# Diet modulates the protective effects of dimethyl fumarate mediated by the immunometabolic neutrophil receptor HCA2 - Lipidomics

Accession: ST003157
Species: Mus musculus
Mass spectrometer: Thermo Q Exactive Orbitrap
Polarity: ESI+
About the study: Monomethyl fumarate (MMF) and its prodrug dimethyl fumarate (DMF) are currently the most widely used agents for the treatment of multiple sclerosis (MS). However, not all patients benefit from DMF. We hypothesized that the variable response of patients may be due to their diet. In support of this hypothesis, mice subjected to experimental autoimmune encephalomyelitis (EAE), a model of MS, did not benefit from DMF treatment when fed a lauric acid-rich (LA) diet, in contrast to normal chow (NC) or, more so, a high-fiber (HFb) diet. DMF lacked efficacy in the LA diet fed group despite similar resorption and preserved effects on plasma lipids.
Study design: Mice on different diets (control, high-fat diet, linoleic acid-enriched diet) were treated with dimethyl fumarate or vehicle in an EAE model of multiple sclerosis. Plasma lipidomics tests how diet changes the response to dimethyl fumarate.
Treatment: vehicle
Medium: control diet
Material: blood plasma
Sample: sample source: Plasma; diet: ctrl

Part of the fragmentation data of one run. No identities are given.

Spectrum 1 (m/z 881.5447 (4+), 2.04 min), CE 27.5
(247.375, 0.56),
(255.234, 0.57),
(370.480, 0.59),
(466.994, 0.75),
(529.946, 0.68),
(1417.540, 0.91),
(2582.558, 1.00),
(2608.886, 0.97)

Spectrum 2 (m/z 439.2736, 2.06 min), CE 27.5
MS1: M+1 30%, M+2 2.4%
(219.175, 1.00),
(221.111, 0.29),
(439.279, 0.10)

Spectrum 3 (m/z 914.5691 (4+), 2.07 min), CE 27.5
(307.264, 0.82),
(309.280, 1.00),
(310.281, 0.43),
(371.228, 0.45),
(781.070, 0.46),
(895.712, 0.56),
(1492.058, 0.56),
(1586.400, 0.71),
(2657.472, 0.58)

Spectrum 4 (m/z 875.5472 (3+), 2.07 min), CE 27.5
(186.712, 0.48),
(206.985, 0.37),
(276.580, 0.40),
(281.248, 1.00),
(283.176, 0.40),
(309.281, 0.76),
(324.092, 0.48),
(393.244, 0.55),
(578.143, 0.54),
(648.231, 0.52),
(892.969, 0.52),
(1138.406, 0.63),
(1227.424, 0.60)

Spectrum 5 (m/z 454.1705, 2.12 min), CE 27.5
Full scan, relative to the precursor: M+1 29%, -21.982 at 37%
(75.016, 0.03),
(89.913, 0.03),
(91.949, 0.09),
(102.857, 0.03),
(229.084, 0.03),
(304.709, 0.04),
(408.171, 0.04),
(412.965, 0.05),
(426.182, 0.08),
(454.175, 1.00)

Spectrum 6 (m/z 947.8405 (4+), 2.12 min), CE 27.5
(309.280, 1.00),
(415.253, 0.37),
(508.738, 0.57),
(1781.011, 0.50),
(2294.527, 0.47)

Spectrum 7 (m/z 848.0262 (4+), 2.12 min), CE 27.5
(238.591, 0.52),
(309.278, 0.69),
(309.784, 0.67),
(326.108, 0.62),
(341.976, 0.58),
(523.292, 0.83),
(526.847, 0.73),
(622.971, 0.75),
(733.022, 0.80),
(1125.755, 0.83),
(1304.159, 0.83),
(1703.727, 0.91),
(1722.547, 0.76),
(1906.319, 0.95),
(2263.852, 1.00)

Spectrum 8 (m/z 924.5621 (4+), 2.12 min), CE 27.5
(309.281, 1.00),
(334.286, 0.47),
(451.466, 0.41),
(1032.542, 0.56),
(1343.996, 0.62)

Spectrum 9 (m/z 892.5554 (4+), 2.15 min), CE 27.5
(283.175, 0.36),
(305.101, 0.34),
(307.264, 0.42),
(309.280, 1.00),
(310.283, 0.31),
(327.199, 0.36),
(457.864, 0.33),
(491.828, 0.34),
(787.676, 0.49),
(1242.647, 0.52),
(2744.925, 0.55)

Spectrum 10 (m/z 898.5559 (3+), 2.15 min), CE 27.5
(262.058, 0.56),
(278.247, 0.54),
(283.176, 0.56),
(307.265, 0.89),
(370.685, 0.68),
(470.600, 0.77),
(1069.119, 0.76),
(1762.571, 1.00),
(2503.104, 0.92)

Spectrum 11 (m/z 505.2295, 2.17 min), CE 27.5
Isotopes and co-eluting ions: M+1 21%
(79.873, 0.30),
(91.948, 0.29),
(91.953, 0.71),
(146.982, 0.83),
(184.906, 0.30),
(219.061, 0.33),
(263.940, 0.34),
(505.234, 1.00)

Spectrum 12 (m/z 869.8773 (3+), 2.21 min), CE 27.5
(187.553, 0.14),
(247.264, 0.19),
(281.250, 0.37),
(283.176, 0.19),
(307.264, 0.52),
(309.279, 1.00),
(322.885, 0.16),
(508.568, 0.28),
(508.637, 0.28),
(639.337, 0.24),
(1651.886, 0.25)

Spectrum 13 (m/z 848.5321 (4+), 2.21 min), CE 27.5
(244.338, 0.55),
(248.759, 0.60),
(307.264, 0.98),
(309.279, 0.99),
(415.251, 0.63),
(483.974, 0.80),
(508.974, 0.75),
(673.875, 0.77),
(902.779, 1.00),
(2295.361, 0.93),
(2313.409, 0.85)

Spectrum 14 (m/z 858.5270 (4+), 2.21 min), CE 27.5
(307.262, 0.42),
(309.280, 1.00),
(310.284, 0.34),
(322.077, 0.33),
(602.897, 0.32),
(1104.620, 0.36),
(1432.902, 0.36),
(1533.662, 0.39),
(2198.513, 0.39),
(2707.548, 0.40),
(3399.247, 0.44)

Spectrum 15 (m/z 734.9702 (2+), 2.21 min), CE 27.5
(133.086, 0.91),
(223.982, 0.15),
(269.060, 0.18),
(306.451, 0.17),
(445.137, 0.18),
(603.006, 0.39),
(635.001, 0.17),
(646.998, 1.00),
(680.611, 0.15),
(937.331, 0.16)

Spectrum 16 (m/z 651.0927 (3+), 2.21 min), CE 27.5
(154.024, 0.21),
(183.178, 0.18),
(184.329, 0.23),
(217.904, 0.22),
(256.848, 0.24),
(315.081, 1.00),
(359.046, 0.45),
(536.439, 0.28),
(648.700, 0.31),
(1092.781, 0.32),
(1622.113, 0.36)

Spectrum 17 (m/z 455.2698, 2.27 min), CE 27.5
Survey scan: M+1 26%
(120.081, 0.23),
(219.175, 1.00),
(237.106, 0.19),
(455.274, 0.09)

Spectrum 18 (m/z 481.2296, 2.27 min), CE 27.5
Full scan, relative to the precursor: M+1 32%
(63.906, 0.12),
(91.949, 0.17),
(91.954, 0.14),
(99.896, 0.10),
(104.107, 0.32),
(146.982, 0.71),
(184.074, 0.54),
(185.078, 0.12),
(335.259, 0.15),
(477.202, 0.11),
(481.233, 1.00)

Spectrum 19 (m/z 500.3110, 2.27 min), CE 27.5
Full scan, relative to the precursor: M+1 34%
(50.904, 0.05),
(86.097, 0.59),
(91.950, 0.23),
(125.000, 0.06),
(126.867, 0.05),
(163.016, 0.13),
(181.028, 0.07),
(441.243, 0.17),
(464.699, 0.06),
(500.314, 1.00)

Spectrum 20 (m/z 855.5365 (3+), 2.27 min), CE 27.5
(177.112, 0.50),
(194.792, 0.10),
(239.150, 0.13),
(281.248, 0.32),
(283.177, 0.19),
(307.263, 0.42),
(309.280, 1.00),
(310.284, 0.20),
(360.271, 0.14),
(719.767, 0.15),
(946.962, 0.15),
(1247.027, 0.18),
(1471.868, 0.20)

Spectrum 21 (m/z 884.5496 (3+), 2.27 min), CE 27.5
(199.097, 0.20),
(269.852, 0.20),
(281.250, 0.39),
(283.178, 0.28),
(307.265, 0.40),
(309.279, 1.00),
(395.957, 0.23),
(463.258, 0.26),
(508.829, 0.33),
(548.094, 0.26),
(628.944, 0.29),
(2357.732, 0.34)

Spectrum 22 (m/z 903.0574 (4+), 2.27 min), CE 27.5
(307.265, 0.28),
(309.280, 1.00),
(310.284, 0.24),
(331.445, 0.20),
(1388.961, 0.24),
(2565.333, 0.24),
(3478.079, 0.29)

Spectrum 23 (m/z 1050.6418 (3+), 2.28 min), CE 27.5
(281.842, 0.58),
(309.279, 0.58),
(327.508, 0.57),
(342.328, 0.61),
(1826.711, 1.00),
(1984.440, 0.93)

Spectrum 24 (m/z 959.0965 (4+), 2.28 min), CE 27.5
(309.280, 1.00),
(415.256, 0.30),
(429.886, 0.18),
(497.135, 0.21),
(589.939, 0.24),
(1281.448, 0.25),
(1964.961, 0.25),
(3382.531, 0.31)

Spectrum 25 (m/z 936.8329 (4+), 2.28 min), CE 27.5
(266.075, 0.16),
(283.175, 0.35),
(307.265, 0.37),
(309.279, 1.00),
(327.202, 0.38),
(327.872, 0.19),
(371.229, 0.26),
(415.252, 0.21),
(446.183, 0.25),
(500.911, 0.19),
(519.149, 0.24),
(705.331, 0.24),
(833.386, 0.29),
(3212.212, 0.32)

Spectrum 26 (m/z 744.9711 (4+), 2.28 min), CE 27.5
(219.346, 0.23),
(239.149, 0.30),
(281.249, 0.41),
(283.177, 0.40),
(300.213, 0.23),
(307.264, 0.51),
(309.279, 1.00),
(337.755, 0.25),
(925.278, 0.32),
(1416.814, 0.40)

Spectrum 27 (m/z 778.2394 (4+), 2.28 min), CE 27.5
(238.212, 0.29),
(283.176, 0.34),
(307.264, 0.63),
(309.281, 1.00),
(310.282, 0.46),
(460.639, 0.43),
(492.013, 0.44),
(673.134, 0.48),
(1039.187, 0.42),
(1264.964, 0.52),
(1501.824, 0.47),
(1695.673, 0.50),
(1742.515, 0.50),
(1755.398, 0.55),
(2238.243, 0.62)

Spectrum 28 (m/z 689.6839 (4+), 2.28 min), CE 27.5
(196.809, 0.56),
(199.383, 0.60),
(232.547, 0.67),
(288.235, 0.76),
(315.699, 0.66),
(342.023, 0.71),
(411.069, 0.82),
(459.707, 0.95),
(505.227, 0.85),
(611.125, 1.00),
(725.755, 0.93)

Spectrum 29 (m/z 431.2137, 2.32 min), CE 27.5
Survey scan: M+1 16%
(57.892, 0.08),
(59.889, 0.09),
(91.951, 0.24),
(146.983, 0.46),
(214.230, 0.14),
(246.126, 0.11),
(265.730, 0.12),
(285.243, 0.37),
(316.266, 0.12),
(431.218, 1.00)

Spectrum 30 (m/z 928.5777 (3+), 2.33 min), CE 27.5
(239.151, 0.29),
(285.130, 0.27),
(307.263, 0.86),
(309.279, 1.00),
(318.716, 0.24),
(325.525, 0.27),
(479.007, 0.30),
(1729.195, 0.38)
